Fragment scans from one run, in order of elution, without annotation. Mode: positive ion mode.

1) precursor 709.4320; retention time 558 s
> 337.114	1%
> 365.145	8%
> 366.152	2%
> 413.300	1%
> 523.224	1%
> 577.280	2%
> 579.291	2%
> 580.291	1%
> 607.361	1%
> 651.349	4%
> 652.357	2%
> 653.365	10%
> 654.374	3%
> 706.495	5%
> 706.987	3%
> 707.415	54%
> 707.502	8%
> 707.594	3%
> 709.431	100%

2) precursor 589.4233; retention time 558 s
> 183.105	1%
> 207.107	1%
> 233.118	2%
> 235.137	2%
> 265.118	1%
> 289.186	1%
> 291.202	1%
> 307.199	2%
> 315.170	1%
> 317.186	1%
> 331.161	3%
> 331.200	1%
> 332.161	2%
> 333.122	1%
> 333.176	25%
> 334.182	7%
> 335.193	3%
> 377.315	2%
> 451.392	1%
> 586.419	3%
> 586.487	5%
> 586.568	1%
> 586.928	1%
> 587.411	13%
> 587.568	1%
> 587.916	2%
> 589.422	100%

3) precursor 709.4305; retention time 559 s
> 184.078	3%
> 365.144	11%
> 366.150	2%
> 413.297	1%
> 523.228	1%
> 577.278	2%
> 579.290	5%
> 580.289	1%
> 595.290	2%
> 597.298	1%
> 607.357	1%
> 633.340	1%
> 651.350	7%
> 652.354	2%
> 653.368	9%
> 654.370	3%
> 694.590	1%
> 706.492	8%
> 706.626	1%
> 706.986	2%
> 707.309	2%
> 707.416	53%
> 707.513	14%
> 707.600	6%
> 709.431	100%

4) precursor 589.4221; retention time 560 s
> 207.142	1%
> 233.123	1%
> 261.155	1%
> 291.200	1%
> 307.193	2%
> 308.205	1%
> 315.174	1%
> 331.160	3%
> 331.202	1%
> 333.175	8%
> 334.177	2%
> 377.315	1%
> 586.397	2%
> 586.448	2%
> 586.492	3%
> 586.576	1%
> 586.904	1%
> 587.409	12%
> 587.566	1%
> 589.422	100%

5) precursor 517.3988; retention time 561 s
> 233.121	12%
> 235.137	4%
> 261.153	100%
> 262.156	15%
> 263.161	2%
> 515.383	8%
> 517.398	49%

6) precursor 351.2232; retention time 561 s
> 333.214	7%
> 349.206	20%
> 351.223	100%

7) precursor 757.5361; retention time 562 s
> 117.093	1%
> 157.107	1%
> 175.137	1%
> 184.079	4%
> 337.115	1%
> 365.146	1%
> 389.265	1%
> 445.245	1%
> 447.306	1%
> 457.326	1%
> 505.351	1%
> 563.387	1%
> 621.439	1%
> 679.469	1%
> 737.510	1%
> 753.568	1%
> 754.008	1%
> 754.537	4%
> 755.438	1%
> 755.531	6%
> 755.579	11%
> 757.537	100%

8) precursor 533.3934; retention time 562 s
> 95.087	1%
> 147.046	1%
> 247.097	1%
> 249.116	2%
> 275.129	1%
> 277.149	1%
> 303.201	1%
> 463.351	4%
> 465.361	1%
> 530.383	1%
> 531.301	1%
> 531.388	18%
> 531.885	1%
> 533.393	100%

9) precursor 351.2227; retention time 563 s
> 333.216	12%
> 334.216	4%
> 349.204	16%
> 351.223	100%

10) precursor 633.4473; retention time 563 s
> 158.967	3%
> 210.119	3%
> 226.957	12%
> 261.153	2%
> 319.195	3%
> 330.262	6%
> 333.214	6%
> 349.172	6%
> 375.191	2%
> 477.368	25%
> 478.367	7%
> 491.372	3%
> 495.449	2%
> 519.376	2%
> 563.431	3%
> 564.435	4%
> 565.456	3%
> 567.469	2%
> 587.437	3%
> 629.498	2%
> 629.933	3%
> 630.436	11%
> 630.518	10%
> 630.930	7%
> 631.437	47%
> 631.944	4%
> 633.447	100%

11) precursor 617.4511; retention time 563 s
> 261.153	6%
> 262.159	2%
> 289.184	3%
> 291.200	3%
> 293.220	2%
> 309.287	3%
> 315.164	2%
> 317.180	4%
> 319.232	12%
> 320.237	6%
> 321.251	3%
> 331.163	4%
> 333.176	20%
> 333.955	2%
> 334.178	3%
> 335.193	3%
> 335.233	4%
> 353.962	4%
> 359.192	3%
> 361.209	7%
> 363.224	3%
> 374.318	4%
> 393.977	5%
> 413.989	4%
> 415.982	3%
> 455.996	2%
> 475.996	2%
> 477.997	7%
> 540.017	29%
> 558.027	9%
> 614.420	7%
> 614.490	12%
> 614.930	3%
> 615.437	75%
> 615.937	5%
> 617.456	100%

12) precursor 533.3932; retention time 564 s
> 128.110	1%
> 156.143	1%
> 249.116	2%
> 277.146	1%
> 530.400	1%
> 531.389	8%
> 531.459	1%
> 533.393	100%

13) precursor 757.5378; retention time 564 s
> 117.093	1%
> 157.108	1%
> 175.136	1%
> 184.078	1%
> 313.208	1%
> 389.260	1%
> 447.305	1%
> 457.327	1%
> 505.345	1%
> 563.390	1%
> 621.430	1%
> 679.474	1%
> 737.525	1%
> 754.565	1%
> 755.578	5%
> 757.537	100%

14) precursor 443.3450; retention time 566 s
> 179.074	3%
> 315.102	4%
> 389.184	6%
> 441.329	8%
> 443.345	100%

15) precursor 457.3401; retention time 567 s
> 177.146	6%
> 201.092	81%
> 202.096	10%
> 436.393	4%
> 437.397	5%
> 454.362	5%
> 455.378	7%
> 457.339	100%

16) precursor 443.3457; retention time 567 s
> 179.072	3%
> 259.038	4%
> 315.102	3%
> 333.113	5%
> 389.181	9%
> 441.328	6%
> 443.346	100%

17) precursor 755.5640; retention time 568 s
> 99.084	10%
> 115.079	12%
> 117.094	33%
> 157.109	10%
> 157.125	12%
> 175.136	22%
> 184.079	13%
> 186.132	20%
> 233.180	17%
> 313.206	13%
> 331.219	18%
> 371.245	11%
> 389.262	34%
> 447.302	43%
> 448.308	11%
> 457.321	42%
> 458.329	13%
> 501.294	14%
> 503.326	13%
> 505.346	38%
> 561.376	12%
> 563.387	36%
> 621.438	29%
> 622.437	13%
> 679.473	27%
> 737.521	27%
> 752.530	37%
> 752.999	15%
> 753.567	100%
> 754.010	12%

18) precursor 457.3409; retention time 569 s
> 196.138	3%
> 201.095	60%
> 202.095	12%
> 219.105	5%
> 455.360	7%
> 457.341	100%

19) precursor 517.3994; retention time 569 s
> 226.957	3%
> 233.122	7%
> 235.136	13%
> 259.137	21%
> 260.143	4%
> 261.154	10%
> 262.155	4%
> 263.168	7%
> 319.234	3%
> 361.282	3%
> 449.255	3%
> 514.369	7%
> 514.429	13%
> 515.382	25%
> 517.400	100%

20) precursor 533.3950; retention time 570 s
> 128.109	1%
> 156.143	1%
> 249.117	1%
> 275.133	1%
> 531.397	5%
> 533.395	100%

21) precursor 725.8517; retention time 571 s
> 186.129	1%
> 215.152	2%
> 329.255	2%
> 401.238	5%
> 409.266	2%
> 438.302	1%
> 447.302	2%
> 467.317	2%
> 496.355	2%
> 525.872	1%
> 544.527	2%
> 621.443	1%
> 722.510	6%
> 722.606	2%
> 722.833	2%
> 722.992	2%
> 723.229	1%
> 723.515	9%
> 723.562	6%
> 723.997	1%
> 725.851	100%

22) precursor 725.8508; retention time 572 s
> 117.094	2%
> 157.126	1%
> 329.246	2%
> 371.249	1%
> 389.262	2%
> 399.219	2%
> 401.245	7%
> 438.300	1%
> 447.306	2%
> 467.324	2%
> 496.344	5%
> 496.844	2%
> 505.345	2%
> 525.352	3%
> 554.391	2%
> 563.393	1%
> 613.423	1%
> 722.538	6%
> 722.629	2%
> 722.826	1%
> 722.972	1%
> 723.233	1%
> 723.521	9%
> 725.851	100%

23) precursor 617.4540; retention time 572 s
> 223.105	1%
> 261.155	3%
> 291.201	2%
> 309.282	2%
> 317.187	2%
> 321.251	1%
> 331.158	4%
> 333.138	2%
> 333.176	24%
> 334.183	5%
> 335.189	4%
> 335.229	3%
> 337.109	2%
> 337.244	3%
> 359.192	5%
> 361.209	12%
> 362.208	4%
> 393.978	3%
> 411.373	2%
> 412.378	1%
> 415.985	2%
> 455.996	2%
> 476.009	3%
> 477.366	4%
> 477.999	4%
> 540.023	10%
> 547.405	2%
> 558.032	4%
> 614.480	11%
> 615.258	2%
> 615.362	5%
> 615.440	64%
> 615.942	4%
> 617.453	100%

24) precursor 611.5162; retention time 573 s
> 183.106	5%
> 226.955	4%
> 301.220	9%
> 327.236	6%
> 331.159	5%
> 333.177	5%
> 333.284	8%
> 343.235	4%
> 344.232	3%
> 345.210	3%
> 357.207	4%
> 359.203	5%
> 411.376	4%
> 497.291	4%
> 543.409	9%
> 544.414	6%
> 590.603	3%
> 608.428	10%
> 608.473	20%
> 608.932	10%
> 609.472	24%
> 609.933	5%
> 611.514	100%

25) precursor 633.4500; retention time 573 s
> 158.969	7%
> 209.083	6%
> 223.099	5%
> 226.959	14%
> 249.120	2%
> 283.275	2%
> 330.261	7%
> 335.195	2%
> 349.195	3%
> 373.205	2%
> 375.182	3%
> 375.221	3%
> 377.247	2%
> 427.325	8%
> 475.355	3%
> 495.443	3%
> 575.363	2%
> 630.455	12%
> 630.514	9%
> 630.929	6%
> 631.312	2%
> 631.442	56%
> 631.943	5%
> 633.451	100%

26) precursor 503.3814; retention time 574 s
> 184.893	5%
> 219.105	59%
> 220.105	8%
> 221.120	6%
> 233.122	8%
> 235.135	11%
> 237.117	4%
> 252.880	3%
> 300.891	3%
> 320.870	4%
> 441.346	7%
> 442.345	3%
> 461.351	11%
> 462.357	4%
> 501.293	3%
> 501.370	36%
> 503.382	100%

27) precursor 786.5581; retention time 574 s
> 157.126	1%
> 184.079	1%
> 337.116	1%
> 365.143	1%
> 389.259	1%
> 447.305	1%
> 505.344	1%
> 563.387	1%
> 621.436	1%
> 679.476	1%
> 717.514	1%
> 737.519	1%
> 782.598	1%
> 783.469	1%
> 783.610	9%
> 784.031	1%
> 784.297	1%
> 784.613	5%
> 785.036	1%
> 786.559	100%

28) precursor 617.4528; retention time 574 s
> 226.957	2%
> 233.125	3%
> 235.134	2%
> 261.150	4%
> 315.167	2%
> 331.156	2%
> 333.174	31%
> 334.179	5%
> 335.193	4%
> 337.122	2%
> 359.191	6%
> 359.227	2%
> 361.207	15%
> 362.207	3%
> 363.207	2%
> 407.343	2%
> 411.373	3%
> 412.377	2%
> 415.977	2%
> 455.998	4%
> 459.358	2%
> 475.322	2%
> 476.006	2%
> 477.366	4%
> 478.000	4%
> 478.368	2%
> 479.387	2%
> 540.021	13%
> 558.030	3%
> 613.493	2%
> 614.429	7%
> 614.476	11%
> 615.437	57%
> 615.571	3%
> 615.950	4%
> 617.454	100%

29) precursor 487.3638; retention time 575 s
> 158.970	4%
> 217.091	4%
> 233.122	3%
> 233.157	4%
> 233.206	4%
> 240.925	4%
> 249.117	11%
> 484.364	7%
> 485.357	10%
> 485.456	3%
> 487.366	100%

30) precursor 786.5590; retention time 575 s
> 117.094	1%
> 175.138	1%
> 184.077	1%
> 186.128	1%
> 337.113	1%
> 389.264	1%
> 447.306	1%
> 505.346	1%
> 563.389	1%
> 621.429	1%
> 679.478	1%
> 717.521	1%
> 737.525	1%
> 783.612	5%
> 784.615	2%
> 786.560	100%

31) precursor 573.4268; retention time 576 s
> 315.165	2%
> 317.180	100%
> 318.184	17%
> 319.192	3%
> 570.453	2%
> 571.412	5%
> 571.462	3%
> 573.426	34%

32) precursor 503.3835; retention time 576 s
> 165.096	2%
> 193.139	2%
> 217.089	13%
> 218.087	3%
> 219.105	68%
> 220.109	7%
> 221.117	4%
> 235.136	7%
> 245.160	5%
> 249.151	9%
> 441.346	6%
> 461.351	13%
> 462.353	5%
> 500.379	4%
> 501.265	3%
> 501.367	37%
> 503.382	100%

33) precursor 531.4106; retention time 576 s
> 109.067	2%
> 158.969	2%
> 219.106	4%
> 233.121	7%
> 235.133	3%
> 261.153	38%
> 262.157	5%
> 275.169	58%
> 276.172	7%
> 528.397	3%
> 528.452	3%
> 529.394	15%
> 531.406	100%

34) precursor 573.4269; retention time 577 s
> 315.166	3%
> 317.181	100%
> 318.184	18%
> 319.191	4%
> 571.411	4%
> 571.460	2%
> 573.426	30%

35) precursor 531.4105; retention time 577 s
> 226.957	2%
> 233.120	11%
> 261.102	2%
> 261.154	47%
> 262.161	4%
> 275.168	84%
> 276.174	13%
> 277.180	3%
> 528.448	5%
> 529.397	15%
> 531.404	100%

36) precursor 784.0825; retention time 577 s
> 117.093	50%
> 157.109	23%
> 175.137	27%
> 184.078	22%
> 186.129	30%
> 215.151	21%
> 233.183	18%
> 331.220	18%
> 337.114	31%
> 365.147	14%
> 389.262	46%
> 390.268	17%
> 447.305	59%
> 448.302	15%
> 471.324	19%
> 471.357	26%
> 505.345	58%
> 563.391	44%
> 621.431	41%
> 679.477	40%
> 680.474	16%
> 737.520	27%
> 780.482	25%
> 780.532	20%
> 780.576	20%
> 781.550	47%
> 781.596	100%

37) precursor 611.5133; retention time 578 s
> 95.086	3%
> 165.097	3%
> 195.108	4%
> 226.955	4%
> 267.165	3%
> 301.222	5%
> 327.239	3%
> 329.144	6%
> 331.158	5%
> 333.194	4%
> 333.285	6%
> 337.115	4%
> 357.209	5%
> 359.193	5%
> 405.364	4%
> 423.371	50%
> 424.375	20%
> 477.368	15%
> 478.370	5%
> 590.599	3%
> 607.478	4%
> 608.425	9%
> 608.471	29%
> 609.340	4%
> 609.479	33%
> 609.933	4%
> 611.516	100%

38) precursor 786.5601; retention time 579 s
> 175.138	1%
> 389.259	1%
> 447.303	1%
> 505.344	1%
> 563.389	1%
> 621.433	1%
> 679.477	1%
> 783.612	2%
> 784.553	1%
> 784.617	1%
> 786.560	100%

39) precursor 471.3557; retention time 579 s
> 201.093	6%
> 215.111	44%
> 216.115	8%
> 217.124	8%
> 233.117	9%
> 337.118	8%
> 468.390	7%
> 469.334	7%
> 469.402	8%
> 471.357	100%

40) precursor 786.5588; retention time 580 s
> 117.094	1%
> 175.138	1%
> 186.131	1%
> 389.261	1%
> 447.305	1%
> 471.357	1%
> 505.345	1%
> 563.390	1%
> 621.431	1%
> 679.473	1%
> 783.610	3%
> 784.611	1%
> 786.560	100%

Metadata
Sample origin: Homo sapiens
Instrument: impact
Material: feces
Method: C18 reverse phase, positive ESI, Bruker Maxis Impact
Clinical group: type 1 diabetes
Extract: methanol-water (1:1)
Title: SEED Grants - - Fecal
